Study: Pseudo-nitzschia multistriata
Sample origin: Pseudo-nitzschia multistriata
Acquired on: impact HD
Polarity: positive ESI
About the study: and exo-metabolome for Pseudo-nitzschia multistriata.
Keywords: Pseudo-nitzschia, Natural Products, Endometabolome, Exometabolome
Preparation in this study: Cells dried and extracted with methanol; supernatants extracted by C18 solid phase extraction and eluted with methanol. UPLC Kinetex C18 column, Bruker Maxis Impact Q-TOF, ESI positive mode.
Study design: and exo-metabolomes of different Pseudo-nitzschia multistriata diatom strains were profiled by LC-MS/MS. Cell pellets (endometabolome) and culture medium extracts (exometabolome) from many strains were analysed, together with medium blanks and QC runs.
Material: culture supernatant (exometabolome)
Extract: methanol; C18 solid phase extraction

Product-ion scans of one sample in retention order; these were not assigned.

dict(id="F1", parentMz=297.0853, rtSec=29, mzs=[122.0339, 123.0402, 297.0848, 80.9993, 188.0898, 163.0672, 205.1182, 192.0323, 269.0876, 110.0317, 147.0573], intensities=[100, 14, 11, 7, 6, 4, 4, 3, 3, 2, 2])

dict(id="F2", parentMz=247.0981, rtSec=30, mzs=[174.0735, 247.0982, 202.0719, 160.0561, 219.1003, 161.0407, 123.0415, 133.0406, 175.0732, 189.0859, 178.0681, 106.0250, 159.0483, 173.0648, 203.0750, 122.0344, 134.0354, 176.0775, 184.0590, 80.9991, 148.0534, 187.0457, 204.0831, 191.1019, 147.0562, 121.0384, 172.0577, 150.0691, 221.1158, 176.0531, 118.0142, 200.0567, 124.0465, 110.0311, 162.0694, 143.0263], intensities=[100, 92, 86, 58, 39, 29, 28, 23, 14, 11, 11, 10, 10, 10, 10, 9, 9, 8, 7, 7, 7, 6, 6, 5, 5, 4, 4, 4, 4, 4, 4, 4, 4, 3, 3, 3])

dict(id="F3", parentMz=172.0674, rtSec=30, mzs=[172.0667, 94.0099, 93.0026, 138.9859, 124.0376, 128.0145, 155.0286, 92.8574, 130.0292, 96.9650, 80.0058, 105.0040, 156.0109, 96.0374, 136.9978, 145.0344, 146.0261, 154.0512, 159.0341, 129.0180, 143.9932, 170.0686, 116.0098, 68.0049], intensities=[100, 22, 16, 7, 5, 5, 5, 4, 3, 3, 3, 3, 3, 3, 3, 3, 3, 3, 3, 3, 2, 2, 2, 2])

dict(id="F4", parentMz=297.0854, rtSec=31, mzs=[122.0339, 123.0405, 297.0847, 163.0669, 80.9989, 188.0897, 191.0651, 269.0907, 192.0325, 124.0460, 150.0345, 205.1196, 203.1045, 84.0358, 154.0113], intensities=[100, 17, 11, 7, 7, 6, 3, 3, 3, 3, 2, 2, 2, 2, 2])

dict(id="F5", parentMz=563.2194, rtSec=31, mzs=[124.0497, 123.0418, 110.0318, 563.2208, 253.0921, 264.0841, 263.0777, 283.1059, 221.1165, 265.0905, 281.0897, 122.0338, 249.1139, 282.0969, 545.2083, 254.0974, 167.0611, 125.0527, 233.0623, 442.1531, 139.0634, 223.0765, 144.0133, 111.0356, 137.0470, 222.1187, 546.2072, 284.1042, 204.0879, 149.0500, 297.0857, 547.2122, 247.0810, 234.0727, 107.0205], intensities=[100, 90, 46, 39, 26, 23, 23, 18, 18, 15, 13, 13, 10, 9, 9, 8, 6, 5, 4, 4, 4, 4, 3, 3, 3, 3, 3, 3, 3, 2, 2, 2, 2, 2, 2])

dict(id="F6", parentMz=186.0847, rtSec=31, mzs=[186.0847, 82.0190, 100.0343, 83.0034, 138.0576, 128.0348, 140.0737, 138.9836, 144.0470, 84.0348, 98.0190, 111.0434, 146.0298, 120.0453, 116.9344, 143.0400, 94.0229, 136.9976, 131.0316, 86.0142, 123.0435, 123.0313, 152.0370, 112.0337, 122.0210, 110.0552, 170.0284, 81.9498, 146.9426, 139.9921], intensities=[100, 22, 8, 6, 5, 4, 4, 3, 2, 2, 2, 2, 2, 2, 2, 2, 2, 1, 1, 1, 1, 1, 1, 1, 1, 1, 1, 1, 1, 1])

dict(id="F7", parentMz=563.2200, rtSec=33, mzs=[124.0497, 123.0416, 110.0317, 563.2191, 253.0911, 264.0841, 263.0767, 281.0878, 221.1168, 283.1034, 122.0344, 125.0541, 249.1124, 282.0946, 265.0912, 254.0959, 545.2106, 144.0136, 137.0469, 167.0620, 111.0328, 442.1461, 139.0634, 204.0896, 149.0481, 223.0790, 284.1103], intensities=[100, 94, 44, 33, 28, 26, 18, 15, 15, 14, 14, 11, 9, 9, 9, 9, 8, 5, 5, 5, 4, 4, 3, 3, 3, 3, 2])

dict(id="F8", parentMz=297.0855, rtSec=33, mzs=[122.0337, 123.0408, 163.0673, 297.0851, 154.0110, 191.0660, 188.0905, 80.9994, 205.1195, 150.0347, 124.0468, 236.0906, 192.0300, 278.1056, 110.0317, 251.0770, 203.1037, 167.0630, 149.0504, 269.0891, 144.0148, 194.0834, 237.1124, 155.0115, 220.0533, 281.0829], intensities=[100, 30, 20, 14, 11, 10, 9, 8, 7, 5, 5, 4, 4, 4, 4, 4, 3, 3, 3, 3, 3, 3, 2, 2, 2, 2])

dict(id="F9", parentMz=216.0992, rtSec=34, mzs=[168.0720, 198.0871, 150.0589, 169.0751, 138.0561, 122.0586, 142.0875, 216.0992, 150.9358, 140.0722, 94.0220, 112.0365, 158.0298, 199.0868, 96.0403, 151.0627, 126.0566, 170.0666, 105.0290, 79.0076, 214.0863, 122.0220, 132.9252, 146.9424, 151.0439, 168.9487, 200.0366, 120.0441, 123.0414, 158.0514, 110.0208, 128.0305], intensities=[100, 48, 29, 11, 10, 9, 6, 6, 5, 5, 4, 4, 4, 4, 4, 4, 4, 3, 3, 3, 3, 3, 3, 3, 3, 2, 2, 2, 2, 2, 2, 2])

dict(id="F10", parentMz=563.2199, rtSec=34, mzs=[124.0500, 123.0415, 110.0313, 563.2203, 263.0770, 253.0910, 264.0843, 221.1163, 283.1063, 265.0918, 281.0899, 282.0960, 122.0338, 249.1140, 254.0973, 545.2135, 125.0509, 144.0128, 137.0465, 167.0620, 442.1480, 546.2053, 223.0769, 233.0592, 149.0502, 111.0352, 139.0620, 219.0467], intensities=[100, 81, 38, 32, 23, 22, 22, 19, 17, 14, 13, 9, 8, 8, 7, 7, 5, 4, 4, 4, 3, 3, 3, 3, 3, 2, 2, 2])

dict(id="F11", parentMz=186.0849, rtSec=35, mzs=[186.0845, 82.0200, 100.0348, 138.0569, 116.9338, 83.0038, 168.0715, 120.0427, 138.9824, 112.0366, 98.0194, 134.9613, 136.9937, 101.0393, 150.0589, 70.0189, 95.0067, 84.0376, 128.0368, 162.9896, 79.0093, 96.9869, 80.0018, 94.0229, 81.0249, 110.0186, 180.9967, 123.0311, 115.0147, 140.0720, 155.9447, 135.0423, 110.0584, 142.0325, 142.0500, 120.9727], intensities=[100, 22, 6, 4, 4, 4, 2, 2, 2, 2, 2, 2, 2, 2, 2, 1, 1, 1, 1, 1, 1, 1, 1, 1, 1, 1, 1, 1, 1, 1, 1, 1, 1, 1, 1, 1])

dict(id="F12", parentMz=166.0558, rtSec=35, mzs=[120.0429, 103.0129, 121.0473, 95.0069, 93.0268, 91.0104, 104.0171, 105.0048, 80.9985, 79.0083, 118.0270, 76.9920, 122.0330], intensities=[100, 68, 11, 10, 8, 8, 7, 6, 5, 4, 3, 3, 3])

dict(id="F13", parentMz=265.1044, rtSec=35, mzs=[263.0764, 123.0418, 122.0337, 232.0565, 167.0625, 199.0714, 139.0625, 80.9993, 147.0455, 149.0489, 200.0742, 233.0577, 124.0474, 163.0665, 222.0448, 209.1175, 245.0632, 191.0257, 185.0666, 237.0951, 231.0480, 174.0719, 220.0651, 148.0496, 217.0298, 212.0799, 114.9833, 191.1015, 137.0471, 110.0330, 216.0347, 195.0329, 82.0079, 165.0471, 158.0403, 221.1253], intensities=[100, 72, 58, 47, 26, 21, 18, 17, 15, 12, 11, 11, 10, 9, 9, 8, 8, 8, 8, 8, 7, 6, 6, 6, 5, 5, 5, 5, 5, 4, 4, 4, 4, 4, 4, 3])

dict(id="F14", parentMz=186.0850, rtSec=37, mzs=[186.0849, 82.0195, 100.0345, 120.9723, 94.0216, 116.9339, 180.9975, 110.0549, 143.0373, 70.0157, 81.0226, 168.0502, 90.9039, 98.0177, 123.0793, 113.9235, 115.0126, 96.0379, 112.0334, 111.0402, 118.9311, 120.0416, 162.9900, 168.0721, 91.0097, 80.0021, 142.0302, 83.0032, 169.0483, 184.0734, 85.0200, 160.0474, 101.0391], intensities=[100, 25, 10, 3, 3, 3, 3, 3, 3, 2, 2, 2, 2, 2, 2, 2, 2, 2, 2, 2, 2, 2, 2, 2, 2, 1, 1, 1, 1, 1, 1, 1, 1])

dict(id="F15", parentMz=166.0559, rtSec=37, mzs=[120.0430, 103.0133, 121.0460, 105.0042, 91.0096, 104.0158, 93.0270, 80.9981, 95.0061, 122.0322, 79.0084, 76.9921, 94.0269, 107.0096, 111.0069], intensities=[100, 67, 15, 11, 9, 8, 8, 6, 5, 4, 3, 3, 3, 3, 2])

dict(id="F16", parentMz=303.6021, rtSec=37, mzs=[123.0418, 124.0494, 110.0310, 235.0805, 253.0919, 221.1152, 264.1272, 186.0757, 137.0478, 144.0137, 203.1021, 128.0346, 109.0254, 296.1005, 202.0808, 204.0868, 247.0987, 281.0894, 125.9995, 122.0334, 125.0516, 254.0921, 116.0298, 236.0875, 142.0223, 139.0644, 123.0811, 227.1514, 171.0577], intensities=[100, 52, 50, 13, 10, 8, 8, 7, 6, 6, 5, 5, 5, 4, 4, 4, 4, 3, 3, 3, 3, 3, 2, 2, 2, 2, 2, 2, 2])

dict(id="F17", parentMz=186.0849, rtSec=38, mzs=[186.0856, 82.0206, 138.9854, 138.0566, 83.0034, 126.0544, 100.0344, 142.0287, 144.0466, 120.9697, 96.0416, 168.0737, 100.9753, 109.0240, 128.0359, 140.9791, 158.0649, 120.0413, 119.9366, 110.0554, 180.9982], intensities=[100, 11, 8, 7, 6, 6, 5, 5, 5, 5, 4, 4, 3, 3, 3, 3, 3, 2, 2, 2, 2])

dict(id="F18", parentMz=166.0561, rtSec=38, mzs=[103.0130, 120.0434, 121.0455, 105.0048, 91.0106, 93.0271, 139.0629, 122.0345, 79.0086, 80.9999, 104.0164, 102.0048, 118.0250, 94.0305, 95.0069, 125.0393, 138.0579, 108.0401, 138.0194, 76.9942, 117.0286, 131.0128, 107.0172, 147.0693, 46.0746], intensities=[100, 99, 17, 13, 11, 9, 8, 7, 6, 6, 6, 5, 5, 5, 5, 5, 5, 4, 4, 4, 4, 4, 3, 3, 3])

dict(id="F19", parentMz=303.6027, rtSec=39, mzs=[123.0419, 124.0490, 110.0314, 235.0806, 296.1017, 264.1263, 186.0724, 221.1176, 125.0512, 82.0065, 122.0341, 137.0477, 223.0806, 203.1033, 253.0871, 126.0035, 281.0865, 111.0349, 202.0816, 102.0493, 247.0860, 164.0768], intensities=[100, 43, 30, 11, 8, 7, 6, 5, 5, 4, 4, 3, 3, 3, 3, 3, 3, 3, 2, 2, 2, 2])

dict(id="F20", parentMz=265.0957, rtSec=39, mzs=[123.0416, 122.0340, 263.0785, 232.0551, 80.9988, 265.0930, 163.0669, 124.0480, 220.0675, 154.0529, 174.0722, 237.1127, 187.0840, 149.0492, 209.1145, 137.0493, 147.0451, 199.0707, 148.0519, 165.0470, 175.0757, 185.0656, 133.0408, 233.0571, 105.0296, 222.0457, 110.0298, 173.0691, 161.0611, 167.0633, 136.0264, 139.0610, 189.0905, 221.1164, 219.1005, 191.0298], intensities=[100, 41, 33, 13, 12, 10, 9, 8, 8, 7, 6, 6, 6, 6, 5, 5, 5, 4, 4, 4, 4, 4, 4, 4, 4, 4, 4, 4, 4, 4, 4, 3, 3, 3, 3, 3])

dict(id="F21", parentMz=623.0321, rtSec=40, mzs=[623.0310, 540.0030, 477.9840, 558.0136, 475.9895, 393.9601, 455.9807, 415.9627, 413.9679, 541.0042, 331.9394, 351.9472, 457.9771, 353.9429, 289.9251, 478.9844, 373.9525, 559.0184], intensities=[100, 90, 35, 31, 21, 18, 16, 13, 11, 10, 9, 8, 6, 5, 5, 4, 4, 4])

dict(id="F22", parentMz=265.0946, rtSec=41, mzs=[123.0419, 122.0329, 263.0761, 265.0934, 80.9989, 124.0459, 174.0749, 191.1024, 232.0583, 199.0714, 133.0397, 237.0974, 160.0529, 130.0123, 233.0649, 222.0444, 220.0634, 82.0039, 185.0692, 186.0712, 200.0757, 184.0599, 127.0034, 250.0898, 108.0408, 162.0659, 165.0435, 135.0311, 152.0213, 119.0460, 189.0881, 201.0823, 126.0560, 179.0384, 190.0726, 148.0395], intensities=[100, 48, 20, 17, 15, 13, 12, 8, 8, 6, 5, 5, 5, 5, 5, 5, 5, 5, 4, 4, 4, 4, 4, 4, 4, 3, 3, 3, 3, 3, 3, 3, 3, 3, 3, 3])

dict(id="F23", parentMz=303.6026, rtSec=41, mzs=[123.0420, 124.0489, 110.0326, 235.0799, 202.0807, 264.1229, 253.0891, 281.0923, 221.1138, 144.0122, 227.1538, 102.0494, 301.1135, 111.0341, 100.0690, 139.0656, 186.0730, 107.0213, 128.0309, 296.1025, 236.0858, 225.1018, 96.0392, 189.1024, 287.1272, 173.0613, 162.0420, 179.0874, 123.0771, 197.0462, 263.0833, 301.1837, 137.0436, 254.0972, 160.0440, 177.0336], intensities=[100, 43, 33, 15, 9, 9, 7, 7, 6, 6, 6, 5, 5, 5, 5, 5, 5, 4, 4, 4, 4, 4, 3, 3, 3, 3, 3, 3, 3, 3, 3, 3, 3, 3, 3, 3])

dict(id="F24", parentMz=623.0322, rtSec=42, mzs=[623.0325, 540.0027, 477.9834, 558.0141, 475.9881, 393.9608, 455.9812, 415.9644, 413.9693, 541.0062, 331.9404, 289.9260, 351.9472, 457.9776, 353.9418, 478.9846, 559.0173, 333.9349], intensities=[100, 90, 34, 26, 22, 20, 18, 12, 11, 10, 9, 7, 7, 6, 4, 4, 4, 4])

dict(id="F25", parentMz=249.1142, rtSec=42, mzs=[123.0420, 122.0334, 124.0455, 249.1120, 82.0071, 162.0698, 190.0700, 210.0450, 174.0712, 80.9980, 204.0856, 221.1168], intensities=[100, 10, 9, 5, 5, 5, 4, 4, 4, 3, 2, 2])

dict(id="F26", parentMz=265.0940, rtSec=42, mzs=[123.0420, 122.0336, 263.0777, 265.0907, 124.0478, 185.0658, 174.0728, 154.0518, 81.0004, 191.1021, 139.0644, 209.1156, 220.0676, 163.0694, 184.0603, 189.0851, 232.0535, 150.0039, 203.1010, 143.0521, 161.0749, 134.0371, 146.0350, 189.0669, 108.0401, 152.0397, 160.0470, 237.1020, 137.0470, 177.0194, 167.0638, 149.0510, 162.0611, 199.0773, 205.0709, 144.0118], intensities=[100, 42, 22, 11, 10, 9, 7, 6, 6, 6, 6, 5, 5, 4, 4, 4, 4, 4, 4, 4, 4, 4, 4, 4, 4, 4, 4, 4, 4, 4, 3, 3, 3, 3, 3, 3])

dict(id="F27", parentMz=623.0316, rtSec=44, mzs=[623.0320, 540.0031, 477.9836, 558.0143, 475.9874, 393.9599, 455.9800, 415.9640, 413.9678, 541.0054, 331.9399, 351.9482, 457.9760, 289.9258, 353.9435, 287.9309, 395.9576, 269.9165], intensities=[100, 88, 32, 28, 20, 19, 17, 12, 10, 10, 9, 7, 7, 5, 5, 4, 4, 4])

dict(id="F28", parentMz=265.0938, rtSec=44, mzs=[123.0418, 122.0330, 265.0930, 80.9993, 124.0458, 263.0782, 237.0971, 220.0644, 176.0746, 191.0973, 179.0357, 130.0145, 184.0577, 219.0897, 82.0071, 232.0535, 185.0606, 152.0477, 186.0790, 95.0176, 174.0748, 203.1038, 134.0425, 147.0448, 161.0496, 125.9996, 96.0012, 165.0470, 108.0398, 138.0289, 99.9786, 148.0522, 110.0319, 179.1007, 218.0453, 177.0861], intensities=[100, 31, 18, 14, 10, 9, 8, 7, 7, 7, 7, 6, 5, 5, 5, 5, 5, 5, 4, 4, 4, 4, 4, 4, 4, 4, 3, 3, 3, 3, 3, 3, 3, 3, 3, 3])

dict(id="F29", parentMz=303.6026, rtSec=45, mzs=[123.0422, 124.0492, 110.0322, 253.0917, 186.0802, 301.1725, 157.0527, 201.0881, 128.0355, 302.0839, 137.0477, 172.0647, 116.0300, 236.0857, 148.0452, 247.0524, 264.1257, 104.0305, 82.0060, 109.0674, 138.0577, 221.1179, 249.1195, 281.0933, 123.0803, 230.1235, 80.9982, 139.0268, 235.0847, 243.0912, 95.0435, 199.0619, 154.0540, 204.1040, 215.1235, 143.0509], intensities=[100, 59, 51, 15, 12, 9, 8, 8, 8, 7, 7, 7, 7, 7, 6, 6, 6, 6, 6, 6, 6, 6, 6, 6, 6, 5, 5, 5, 5, 5, 5, 5, 5, 5, 5, 5])

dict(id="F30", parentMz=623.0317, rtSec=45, mzs=[623.0322, 540.0029, 477.9834, 558.0149, 475.9871, 393.9611, 455.9806, 413.9685, 415.9647, 541.0056, 331.9404, 351.9490, 457.9761, 289.9277, 373.9543, 353.9419, 269.9174], intensities=[100, 88, 32, 29, 19, 17, 17, 13, 12, 10, 8, 8, 5, 5, 4, 4, 3])

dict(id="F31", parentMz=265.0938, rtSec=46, mzs=[123.0416, 122.0331, 80.9982, 265.0926, 154.0540, 220.0686, 185.0646, 263.0756, 124.0470, 174.0758, 191.1004, 133.0420, 82.0084, 218.0467, 237.0988, 203.0238, 126.0004, 108.0408, 135.0437, 149.0601, 152.0372, 176.0750, 161.0675, 95.0432, 209.1154, 164.0708, 160.0566, 179.0336, 94.0218, 115.0061, 173.0646, 263.1274, 232.0549, 165.0520, 159.0495, 145.0474], intensities=[100, 24, 13, 12, 11, 11, 10, 8, 7, 6, 6, 6, 5, 5, 5, 5, 4, 4, 4, 4, 4, 4, 4, 4, 3, 3, 3, 3, 3, 3, 3, 3, 3, 3, 3, 3])

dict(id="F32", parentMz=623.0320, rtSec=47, mzs=[623.0314, 540.0035, 477.9832, 558.0135, 393.9604, 455.9807, 475.9866, 415.9642, 413.9688, 541.0044, 331.9396, 351.9482, 457.9790, 289.9274, 353.9414, 290.9115, 373.9510, 559.0186], intensities=[100, 91, 35, 30, 20, 19, 19, 13, 12, 11, 9, 7, 6, 5, 5, 4, 4, 4])

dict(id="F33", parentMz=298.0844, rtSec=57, mzs=[123.0416, 110.0318, 281.0896, 253.0929, 124.0504, 122.0336, 296.1693, 139.0634, 136.0295, 251.0810, 144.0114, 296.1251, 135.0093, 223.0796, 164.0648, 255.0898, 206.0629, 263.0812, 126.0001, 145.0323, 204.0856, 280.0939, 283.1046, 141.9984, 205.1047, 263.1174, 245.0966, 179.0786, 219.1033, 133.0671, 159.0813, 162.0580, 177.0626, 254.0941, 221.1035, 255.1281], intensities=[100, 83, 72, 44, 31, 25, 17, 17, 15, 13, 12, 10, 9, 9, 7, 7, 7, 7, 6, 6, 6, 6, 6, 6, 6, 6, 6, 6, 6, 5, 5, 5, 5, 5, 5, 5])

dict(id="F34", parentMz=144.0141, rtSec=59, mzs=[112.9904, 144.0145, 125.9996, 111.9826, 113.9921, 97.9642, 84.9659, 71.9554, 127.9959, 114.9850, 80.0051, 70.9447, 91.0108], intensities=[100, 35, 31, 31, 8, 6, 5, 5, 4, 4, 3, 2, 2])

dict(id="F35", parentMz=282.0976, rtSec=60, mzs=[123.0417, 124.0498, 110.0319, 253.0922, 221.1173, 144.0141, 204.0887, 137.0468, 223.0779, 122.0356, 125.0521, 111.0340, 163.0654, 249.1156, 254.0958, 280.1352, 203.1023, 139.0638], intensities=[100, 61, 49, 21, 14, 11, 11, 10, 4, 4, 3, 3, 3, 3, 3, 2, 2, 2])

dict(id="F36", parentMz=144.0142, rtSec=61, mzs=[112.9904, 111.9822, 126.0015, 144.0136, 113.9924, 85.9715, 70.9447, 97.9640, 84.9685], intensities=[100, 29, 27, 25, 4, 3, 3, 2, 2])

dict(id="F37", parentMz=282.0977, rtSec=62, mzs=[123.0421, 124.0493, 110.0319, 253.0907, 221.1160, 137.0474, 122.0343, 144.0152, 204.0865, 223.0814, 139.0625, 125.0516, 254.0952, 80.9978, 167.0613, 249.1132], intensities=[100, 52, 46, 15, 13, 13, 7, 5, 5, 4, 3, 3, 3, 2, 2, 2])

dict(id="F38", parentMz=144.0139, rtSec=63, mzs=[112.9900, 144.0143, 111.9828, 125.9997, 113.9926, 98.9833, 97.9629], intensities=[100, 34, 33, 18, 7, 4, 3])

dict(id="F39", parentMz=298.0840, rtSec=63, mzs=[110.0312, 281.0884, 123.0420, 253.0924, 124.0498, 122.0330, 254.0971, 282.0938, 144.0141, 164.0624, 137.0480, 136.0273, 221.1167, 139.0623, 251.0738, 162.0626, 263.0752, 296.1720, 296.1195, 138.0310, 163.0676, 167.0630, 223.0811, 125.0571, 239.1043, 108.0126, 255.0897, 145.0102, 101.9978, 100.0693, 83.0394, 204.0850, 82.0067, 154.0102, 186.0758, 281.1299], intensities=[100, 100, 91, 72, 65, 32, 25, 20, 19, 17, 16, 16, 16, 13, 13, 11, 10, 10, 9, 8, 8, 7, 7, 7, 7, 7, 6, 6, 6, 6, 6, 6, 6, 6, 6, 5])

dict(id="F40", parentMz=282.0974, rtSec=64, mzs=[123.0418, 124.0497, 110.0315, 253.0909, 221.1165, 137.0470, 204.0873, 144.0148, 139.0647, 122.0345, 125.0531, 249.1129, 111.0352, 223.0776, 107.0204, 82.0059, 81.0002, 280.0744], intensities=[100, 55, 48, 16, 10, 10, 7, 6, 5, 5, 4, 4, 3, 3, 3, 2, 2, 2])
